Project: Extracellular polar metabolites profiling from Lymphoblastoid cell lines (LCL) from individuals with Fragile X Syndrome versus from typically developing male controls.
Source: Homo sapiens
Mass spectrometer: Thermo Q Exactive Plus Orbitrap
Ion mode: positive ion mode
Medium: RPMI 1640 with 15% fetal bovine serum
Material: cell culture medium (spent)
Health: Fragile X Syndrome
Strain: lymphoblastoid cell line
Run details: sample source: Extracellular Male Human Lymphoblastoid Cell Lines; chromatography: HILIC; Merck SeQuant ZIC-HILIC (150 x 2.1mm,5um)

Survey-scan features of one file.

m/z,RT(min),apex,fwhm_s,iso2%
74.097,0.08,1.3e7,6,-
74.097,0.13,1.3e7,12,-
74.097,0.25,8.8e6,32,-
72.081,0.25,2.7e6,25,-
88.076,0.27,3.8e6,19,-
96.081,0.49,9.1e5,73,-
171.149,0.52,2.2e6,19,-
118.086,0.54,7.0e5,38,-
88.076,0.61,3.9e6,19,-
111.092,0.74,2.1e6,22,-
171.149,0.76,2.3e6,15,-
98.072,0.78,8.1e5,31,-
74.097,0.81,4.8e6,12,-
92.037,0.88,4.1e5,31,-
171.149,1.00,2.3e6,15,-
74.097,1.12,4.9e6,42,-
171.149,1.15,2.2e6,13,-
112.087,1.15,5.8e5,12,-
88.076,1.17,4.3e6,15,-
171.149,1.34,2.3e6,20,-
178.122,1.34,1.1e6,54,-
88.076,1.39,4.3e6,9,-
178.122,1.49,1.2e6,9,-
118.086,1.49,6.6e5,36,-
88.076,1.51,4.5e6,6,-
111.092,1.54,2.2e6,35,-
74.097,1.68,4.6e6,6,-
171.149,1.73,2.3e6,10,-
118.086,1.83,6.8e5,126,-
520.355,1.88,7.4e5,9,7
708.511,1.95,4.5e5,13,11
436.342,1.98,2.1e6,9,5
391.284,1.98,1.7e6,10,90
485.289,1.98,1.0e6,10,6
502.316,1.98,7.0e5,10,8
530.347,2.00,2.5e6,10,7
149.023,2.00,1.8e6,12,-
421.317,2.02,1.2e6,10,4
376.259,2.02,1.1e6,10,4
113.060,2.05,1.9e6,9,-
304.175,2.05,1.2e6,9,-
332.206,2.05,5.2e5,9,-
367.132,2.12,7.0e5,7,-
643.225,2.17,1.1e6,13,11
576.156,2.17,9.5e5,7,57
174.131,2.17,7.2e5,7,-
467.136,2.17,7.0e5,7,61
228.196,2.17,5.3e5,14,-
114.037,2.19,1.5e6,4,7
357.087,2.22,2.3e6,7,-
524.371,2.22,1.9e6,10,6
714.261,2.22,4.4e5,9,-
380.163,2.24,3.5e7,7,4
160.043,2.24,2.1e7,7,5
335.105,2.24,1.3e7,7,4
176.070,2.24,1.0e7,7,-
114.037,2.24,2.1e6,6,5
669.204,2.24,7.4e5,10,12
190.126,2.24,5.2e5,10,-
522.355,2.24,4.6e5,10,-
307.111,2.27,6.6e5,16,89
290.269,2.29,1.2e7,9,2
496.339,2.29,3.2e6,10,4
92.037,2.29,5.0e5,389,-
309.126,2.31,1.2e8,9,4
128.053,2.31,1.0e6,9,-
258.242,2.31,4.2e5,9,-
331.108,2.34,2.3e6,7,-
174.058,2.34,1.1e6,10,8
273.091,2.34,9.2e5,13,-
263.121,2.34,5.5e5,14,-
226.180,2.36,1.5e6,7,-
244.190,2.36,6.4e5,9,-
267.180,2.36,4.4e5,9,-
432.280,2.38,6.3e5,7,-
218.129,2.38,4.4e5,10,-
156.138,2.41,9.1e5,9,-
388.253,2.41,8.0e5,7,-
223.154,2.41,5.0e5,7,-
88.076,2.43,4.8e6,7,-
344.227,2.43,8.3e5,7,-
253.164,2.43,4.2e5,7,-
180.102,2.46,1.1e7,7,-
184.060,2.46,3.6e6,6,-
281.095,2.46,2.6e6,6,-
283.175,2.46,8.9e5,7,-
300.201,2.46,8.0e5,7,-
166.050,2.46,5.5e5,7,-
573.237,2.48,9.7e6,6,5
528.179,2.48,8.1e6,6,4
353.116,2.48,4.4e6,6,-
239.149,2.48,2.2e6,7,-
178.122,2.48,1.9e6,59,-
240.123,2.48,1.8e6,7,-
550.161,2.48,1.6e6,6,-
302.196,2.48,1.5e6,6,-
374.170,2.48,9.2e5,7,-
91.055,2.48,5.8e5,13,-
209.138,2.48,5.8e5,6,-
202.086,2.48,5.6e5,6,-
116.071,2.48,5.4e5,7,-
204.113,2.48,5.1e5,9,-
510.169,2.48,4.7e5,7,-
274.107,2.48,4.5e5,6,-
352.132,2.48,4.1e5,6,-
419.228,2.48,4.0e5,7,-
454.109,2.51,6.1e5,6,-
215.978,2.51,4.8e5,9,-
104.107,2.58,1.8e6,44,-
195.122,2.58,1.0e6,17,-
194.081,2.60,4.1e5,35,-
88.076,2.63,5.4e6,17,-
255.145,2.68,5.4e5,15,-
96.081,2.70,1.2e6,65,-
74.097,2.72,5.5e6,25,-
160.075,2.72,2.0e6,12,-
72.081,2.72,1.4e6,176,-
267.145,2.72,6.5e5,23,-
128.953,2.75,5.4e5,39,-
111.092,2.82,3.0e6,58,-
178.122,2.82,2.8e6,29,-
98.072,2.82,9.4e5,265,-
112.087,2.82,7.9e5,146,-
138.066,2.82,4.3e5,16,-
74.097,2.85,5.6e6,6,-
100.076,2.94,6.1e5,20,-
151.096,2.94,4.2e5,20,-
206.138,3.01,9.3e5,20,-
355.011,3.06,1.4e6,16,49
464.030,3.06,7.4e5,16,54
304.299,3.09,5.9e5,31,-
400.068,3.09,4.9e5,16,49
178.122,3.18,3.7e6,13,-
202.180,3.18,9.9e5,20,-
124.059,3.23,1.8e6,6,-
355.063,3.26,2.6e6,13,4
190.050,3.26,6.4e5,20,-
144.982,3.28,1.4e6,12,-
146.980,3.28,6.0e5,7,-
123.055,3.31,3.3e7,12,-
167.093,3.40,4.5e6,16,-
178.122,3.40,4.0e6,32,-
88.076,3.48,5.5e6,12,-
171.149,3.50,2.4e6,123,-
157.170,3.50,5.7e5,32,-
70.066,3.50,4.3e5,87,-
111.092,3.57,2.9e6,30,-
246.170,3.57,1.5e6,28,-
170.081,3.60,2.8e6,4,-
137.046,3.64,7.5e5,7,-
134.060,3.67,6.8e5,6,-
96.081,3.77,1.3e6,32,-
74.097,3.79,5.6e6,35,-
170.081,3.81,7.5e7,14,1
152.070,3.81,1.3e7,14,-
124.076,3.81,5.6e5,14,-
134.060,3.84,2.2e6,14,-
88.076,3.89,5.9e6,22,-
137.046,3.89,2.9e6,13,-
111.092,3.91,3.6e6,14,-
96.081,3.91,1.5e6,10,-
100.112,3.91,4.2e5,185,-
150.055,3.93,6.0e6,14,1
168.065,3.93,4.8e6,16,2
70.066,3.93,4.4e5,32,-
74.097,3.96,5.5e6,26,-
283.103,3.98,4.6e5,25,-
150.112,4.03,7.2e5,20,-
151.061,4.05,1.9e6,19,-
312.130,4.05,4.8e5,19,-
137.046,4.08,1.5e6,6,-
111.092,4.10,2.9e6,16,-
232.154,4.15,5.2e6,25,-
171.149,4.20,2.3e6,12,-
112.051,4.22,4.9e5,9,-
335.105,4.25,1.1e7,29,4
137.046,4.25,3.6e6,14,-
111.092,4.27,3.3e6,7,-
251.077,4.27,2.3e6,14,-
291.116,4.27,7.6e5,26,-
100.076,4.32,5.1e5,30,-
688.217,4.32,4.3e5,65,-
159.092,4.37,1.8e6,25,-
72.081,4.44,1.4e6,10,-
88.076,4.46,6.1e6,6,-
222.116,4.46,2.1e6,78,-
112.051,4.46,1.8e6,16,-
168.069,4.46,6.6e5,20,-
242.099,4.46,6.5e5,22,-
70.066,4.46,4.4e5,14,-
114.066,4.49,5.1e6,4,-
257.128,4.49,7.0e5,39,-
391.072,4.49,5.2e5,19,10
410.119,4.51,1.0e6,17,-
375.098,4.54,3.2e6,26,5
160.043,4.54,3.0e6,30,5
126.066,4.54,4.6e5,23,-
353.116,4.56,4.7e7,27,4
220.118,4.56,2.8e7,20,1
245.095,4.56,2.7e6,17,5
